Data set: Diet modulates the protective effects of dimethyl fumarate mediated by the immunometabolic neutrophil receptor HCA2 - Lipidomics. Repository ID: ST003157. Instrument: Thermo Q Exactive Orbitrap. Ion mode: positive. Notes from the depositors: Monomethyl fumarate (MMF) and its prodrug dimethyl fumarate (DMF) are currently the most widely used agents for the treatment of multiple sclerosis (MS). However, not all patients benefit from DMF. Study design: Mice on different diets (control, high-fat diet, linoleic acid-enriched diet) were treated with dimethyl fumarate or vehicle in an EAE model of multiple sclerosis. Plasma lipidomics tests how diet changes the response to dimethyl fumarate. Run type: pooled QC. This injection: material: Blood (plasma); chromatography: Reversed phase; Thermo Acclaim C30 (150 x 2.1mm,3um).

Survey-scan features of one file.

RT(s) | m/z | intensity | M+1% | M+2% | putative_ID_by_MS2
1297 | 697.5887 | 6.8e7 | 53 | 14 |
1297 | 1367.2337 | 3.3e7 | 103 | 50 |
1297 | 1346.1714 | 3.2e7 | 101 | 49 |
1297 | 888.8381 | 1.1e7 | 53 | - | C57H110NO5+
1299 | 1329.2187 | 4.3e7 | 104 | - |
1299 | 1303.2051 | 2.8e7 | 100 | - |
1299 | 383.3667 | 2.7e7 | - | - |
1299 | 1355.2335 | 1.4e7 | 98 | 50 |
1299 | 862.8221 | 1.4e7 | 71 | - | C55H108NO5+
1299 | 565.5553 | 1.3e7 | 41 | - |
1299 | 1334.1740 | 9.7e6 | - | - |
1299 | 685.5892 | 9.5e6 | - | - |
1302 | 906.8486 | 6.6e7 | 62 | 21 | TG 54:1, C57H108O6 [M+NH4]+
1302 | 932.8641 | 6.1e7 | 68 | 23 | TG 56:2, C59H110O6 [M+NH4]+
1302 | 958.8798 | 5.9e7 | 66 | - | TG 58:3, C61H112O6 [M+NH4]+
1302 | 880.8331 | 2.9e7 | 59 | 20 |
1302 | 1345.2383 | 1.2e7 | - | - |
1302 | 911.8039 | 9.7e6 | - | - |
1305 | 397.3825 | 1.3e7 | 32 | - |
1308 | 984.8956 | 1.4e7 | 72 | - |
1308 | 1352.2921 | 1.3e7 | - | - |
1311 | 1326.2790 | 7.3e8 | 96 | 48 |
1311 | 1319.2370 | 6.5e8 | 101 | 50 |
1311 | 675.6775 | 1.5e8 | - | - |
1311 | 1976.8856 | 1.3e8 | 155 | - |
1311 | 1969.8341 | 8.7e7 | 146 | 108 |
1311 | 1331.2321 | 6.1e7 | 96 | 42 |
1311 | 1325.2727 | 4.7e7 | - | - |
1311 | 680.6330 | 3.8e7 | 49 | - |
1311 | 1986.9344 | 3.7e7 | - | - |
1311 | 1309.2540 | 3.2e7 | 102 | 40 |
1311 | 1981.8232 | 3.0e7 | 126 | - |
1311 | 1302.2093 | 2.7e7 | - | - |
1311 | 677.6841 | 1.8e7 | - | - |
1311 | 1974.7810 | 1.7e7 | 138 | - |
1313 | 369.3513 | 8.3e8 | 29 | 4 | C27H45+
1313 | 668.6341 | 2.9e8 | 51 | 13 | CE 18:1, C45H78O2 [M+NH4]+
1313 | 1019.9523 | 8.0e7 | 76 | 31 |
1313 | 1950.8688 | 6.3e7 | 143 | - |
1313 | 1324.1899 | 5.5e7 | 96 | 53 |
1313 | 673.5896 | 5.0e7 | 46 | 12 |
1313 | 864.8375 | 9.5e6 | 68 | - |
1313 | 565.5551 | 9.4e6 | - | - |
1316 | 1293.2216 | 3.2e8 | 94 | 46 |
1316 | 1300.2635 | 1.5e8 | 89 | 41 |
1316 | 1267.2057 | 1.0e8 | 95 | 46 |
1316 | 1943.8189 | 7.0e7 | 145 | 109 |
1316 | 1917.8039 | 5.9e7 | 138 | 101 |
1316 | 1298.1755 | 4.0e7 | 95 | 44 |
1316 | 642.6183 | 3.0e7 | 49 | 10 |
1316 | 1276.1941 | 2.4e7 | 98 | 49 |
1316 | 1250.1781 | 1.9e7 | 94 | 48 |
1316 | 1305.2190 | 1.8e7 | 88 | 107 |
1316 | 1948.7662 | 1.8e7 | 148 | - |
1316 | 1955.8109 | 1.5e7 | 143 | 100 |
1316 | 1283.2356 | 1.2e7 | 83 | 45 |
1316 | 890.8538 | 1.2e7 | 69 | - |
1316 | 593.5866 | 1.0e7 | 43 | - |
1316 | 1299.2557 | 9.8e6 | - | - |
1319 | 1891.7885 | 3.1e7 | 150 | 105 |
1319 | 1272.1606 | 2.3e7 | 90 | 44 |
1319 | 960.8959 | 2.2e7 | 66 | - | TG 58:2, C61H114O6 [M+NH4]+
1319 | 934.8800 | 2.1e7 | 57 | 24 |
1319 | 1922.7534 | 2.1e7 | 147 | 85 |
1319 | 986.9115 | 2.1e7 | 66 | - | TG 60:3, C63H116O6 [M+NH4]+
1319 | 1896.7404 | 1.4e7 | 142 | 102 |
1321 | 908.8645 | 1.2e7 | 68 | 20 | C57H114NO6+
1327 | 619.6038 | 9.4e6 | 46 | - |
1330 | 892.8725 | 1.1e7 | 62 | - |
1337 | 1323.2721 | 1.9e7 | 94 | 47 |
1337 | 1328.2260 | 1.8e7 | 97 | 47 |
